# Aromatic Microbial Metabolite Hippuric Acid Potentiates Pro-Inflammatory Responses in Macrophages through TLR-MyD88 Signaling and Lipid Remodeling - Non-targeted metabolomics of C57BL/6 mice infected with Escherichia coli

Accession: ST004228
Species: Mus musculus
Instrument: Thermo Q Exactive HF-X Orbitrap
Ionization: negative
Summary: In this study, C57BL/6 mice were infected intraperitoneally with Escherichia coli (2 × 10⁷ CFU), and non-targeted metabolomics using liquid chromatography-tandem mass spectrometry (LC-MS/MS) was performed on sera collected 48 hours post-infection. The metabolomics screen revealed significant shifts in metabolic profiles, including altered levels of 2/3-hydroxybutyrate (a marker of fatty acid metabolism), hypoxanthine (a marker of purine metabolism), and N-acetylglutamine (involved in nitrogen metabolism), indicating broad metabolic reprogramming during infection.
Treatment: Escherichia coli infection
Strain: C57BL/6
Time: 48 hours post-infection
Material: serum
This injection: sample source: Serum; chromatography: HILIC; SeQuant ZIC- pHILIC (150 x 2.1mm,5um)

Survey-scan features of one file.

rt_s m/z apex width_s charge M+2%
784 98.967 3.6e5 181 - -
785 101.061 1.3e6 20 - -
785 174.953 7.9e5 23 - -
785 406.841 5.0e5 139 - -
785 408.836 2.0e5 128 - -
786 174.938 2.6e5 34 - -
787 93.035 3.1e6 5 - -
789 138.020 2.5e6 9 - -
791 93.035 3.2e6 12 - -
791 91.022 2.0e6 7 - -
791 78.959 1.8e6 42 - -
791 194.906 1.4e6 12 - -
791 334.849 4.1e5 75 1 -
791 111.009 3.7e5 71 - -
791 352.860 3.2e5 33 - -
791 572.813 2.5e5 103 - -
792 254.982 1.1e6 11 1 5
794 94.990 7.4e5 25 - -
795 138.020 2.6e6 9 - -
795 143.108 1.8e6 26 - -
797 91.022 2.0e6 9 - -
797 116.929 1.9e6 6 - -
798 196.939 1.6e6 17 - -
800 116.929 2.0e6 17 - -
800 96.960 4.2e5 28 - -
801 219.176 3.8e6 9 - -
801 87.045 7.7e5 6 - -
803 323.299 5.4e5 12 - -
804 323.499 2.6e5 9 - -
806 539.169 3.2e6 10 3 -
806 89.024 7.8e5 14 1 -
806 323.098 7.0e5 11 - -
806 837.218 3.7e5 9 1 27
806 89.919 2.6e5 10 - -
807 145.098 1.2e6 5 - -
807 897.241 4.2e5 14 2 -
808 93.035 3.2e6 16 - -
808 404.125 9.4e5 11 2 -
808 87.045 8.7e5 12 - -
808 404.375 6.1e5 11 2 -
808 269.081 5.6e5 11 - -
809 86.975 2.5e6 7 - -
809 138.020 2.4e6 5 - -
809 96.970 1.4e6 7 - -
809 269.248 4.9e5 12 - -
809 837.719 2.9e5 11 2 -
811 174.953 8.2e5 15 - -
811 174.952 7.6e5 31 - -
811 343.032 3.1e5 16 1 -
812 84.009 4.2e6 7 - -
812 234.924 2.5e6 98 - -
812 157.123 1.5e6 14 - -
813 145.098 3.4e6 14 1 -
816 343.044 3.0e5 15 - -
817 138.020 2.6e6 9 - -
817 115.076 1.3e6 48 - -
818 116.929 1.7e6 8 - -
819 89.024 8.0e5 10 - -
820 91.022 2.0e6 18 - -
821 103.999 3.1e5 122 - -
823 116.929 2.1e6 9 - -
824 93.035 3.2e6 8 - -
824 101.061 1.2e6 15 - -
825 86.975 2.4e6 6 1 -
825 143.108 1.8e6 7 - -
825 121.029 1.3e6 83 - -
825 156.942 2.0e5 41 - -
826 138.020 2.5e6 6 - -
827 87.045 8.6e5 19 - -
828 219.176 3.8e6 20 - -
828 176.961 1.1e6 42 - -
828 726.795 8.7e5 14 - -
829 138.020 2.6e6 11 - -
829 196.939 1.5e6 6 - -
829 173.105 1.4e6 3 - -
829 272.924 7.2e5 17 - -
829 702.850 2.4e5 17 - -
830 96.970 1.4e6 7 - -
833 196.939 1.4e6 6 - -
833 174.938 2.7e5 26 - -
834 86.975 2.3e6 10 - -
835 116.929 1.9e6 19 - -
835 131.083 1.8e6 5 - -
835 174.949 2.3e5 12 - -
838 143.108 1.7e6 17 - -
838 183.113 1.0e6 7 - -
838 700.998 5.8e5 18 1 -
839 156.078 2.5e5 15 - -
839 80.965 2.1e5 28 - -
841 131.083 2.8e6 11 1 -
841 174.108 1.1e6 14 1 -
841 195.086 2.5e5 14 - -
841 174.102 2.4e5 16 - -
842 234.924 2.3e6 18 - -
842 525.033 8.4e5 16 1 6
842 371.050 2.6e5 18 - -
843 86.975 2.1e6 6 - -
843 252.934 1.1e6 139 - -
844 93.035 3.2e6 20 - -
844 94.991 5.7e5 5 - -
846 174.975 2.3e5 29 - -
847 94.990 6.8e5 9 - -
849 116.929 2.2e6 11 - -
850 101.061 1.2e6 23 - -
852 138.020 2.4e6 8 - -
852 115.076 1.1e6 12 - -
853 89.024 7.6e5 19 - -
854 219.176 3.8e6 17 - -
854 157.123 1.6e6 16 - -
855 121.029 1.3e6 17 - -
856 78.959 1.5e6 32 - -
856 143.108 1.5e6 9 - -
858 174.952 6.6e5 26 - -
861 219.176 3.9e6 7 - -
861 93.035 3.1e6 19 - -
861 96.970 1.4e6 43 - -
861 166.054 9.3e5 95 - -
862 91.022 1.8e6 7 - -
862 176.961 1.2e6 41 - -
862 256.872 6.3e5 96 - -
862 96.960 5.1e5 62 - -
863 726.796 1.0e6 87 - -
863 87.045 7.2e5 10 - -
864 116.929 2.1e6 9 - -
866 140.961 7.9e5 16 - -
867 91.022 1.9e6 5 - -
867 550.831 6.5e5 93 - -
868 392.877 2.4e6 99 - -
868 196.939 1.8e6 26 - -
868 78.959 1.4e6 10 - -
869 93.035 3.1e6 8 - -
869 275.882 1.5e6 95 - -
869 121.029 1.4e6 18 - -
872 116.929 2.3e6 8 - -
872 178.884 2.2e5 98 - -
873 157.123 1.6e6 14 - -
873 101.061 1.0e6 11 - -
873 89.024 7.2e5 5 - -
877 93.035 3.1e6 7 - -
877 86.975 2.3e6 83 - -
878 138.020 2.5e6 33 - -
878 78.959 1.5e6 12 - -
879 272.888 7.3e5 95 - -
879 89.024 7.3e5 22 - -
880 116.929 2.3e6 15 - -
880 194.906 1.9e6 28 - -
884 91.022 1.8e6 19 - -
885 93.035 3.0e6 10 - -
885 174.975 2.1e5 49 - -
886 78.959 1.4e6 8 - -
886 121.029 1.3e6 10 - -
886 101.061 1.1e6 23 - -
886 548.855 6.8e5 95 - -
887 196.939 1.7e6 12 - -
887 143.108 1.6e6 15 - -
887 157.123 1.5e6 10 - -
887 176.961 1.0e6 20 - -
889 121.029 1.3e6 14 - -
889 115.076 1.2e6 34 - -
890 272.924 8.8e5 94 - -
892 526.885 3.5e6 93 - -
892 194.906 1.8e6 5 - -
892 78.959 1.5e6 6 - -
893 138.020 2.5e6 7 - -
894 87.045 7.2e5 25 1 -
894 170.997 3.5e5 98 - -
894 434.833 2.2e5 90 - -
895 91.022 1.9e6 17 - -
895 214.937 1.7e6 40 - -
895 143.108 1.6e6 10 - -
895 702.850 2.9e5 90 - -
896 194.906 1.9e6 10 - -
896 196.895 4.2e5 96 - -
897 116.929 2.3e6 8 - -
897 115.076 1.2e6 5 - -
897 174.953 6.3e5 35 - -
898 219.176 3.9e6 35 - -
898 78.959 1.4e6 8 - -
900 174.938 2.1e5 45 - -
901 89.024 7.3e5 33 - -
902 93.035 3.2e6 36 - -
902 138.020 2.4e6 14 - -
902 76.970 3.2e5 27 - -
903 121.030 1.3e6 9 - -
903 101.061 1.0e6 7 - -
903 174.952 6.9e5 29 - -
903 74.994 3.3e5 185 - -
903 94.993 2.0e5 16 - -
904 194.906 1.7e6 5 - -
907 116.929 2.0e6 10 - -
907 78.959 1.4e6 8 - -
910 91.022 1.7e6 10 - -
911 138.020 2.5e6 8 - -
911 143.108 1.6e6 14 - -
911 78.959 1.5e6 8 - -
911 121.030 1.3e6 20 - -
912 219.176 3.7e6 18 - -
912 116.929 2.1e6 5 - -
912 234.936 7.0e5 241 - -
912 374.879 6.4e5 221 - -
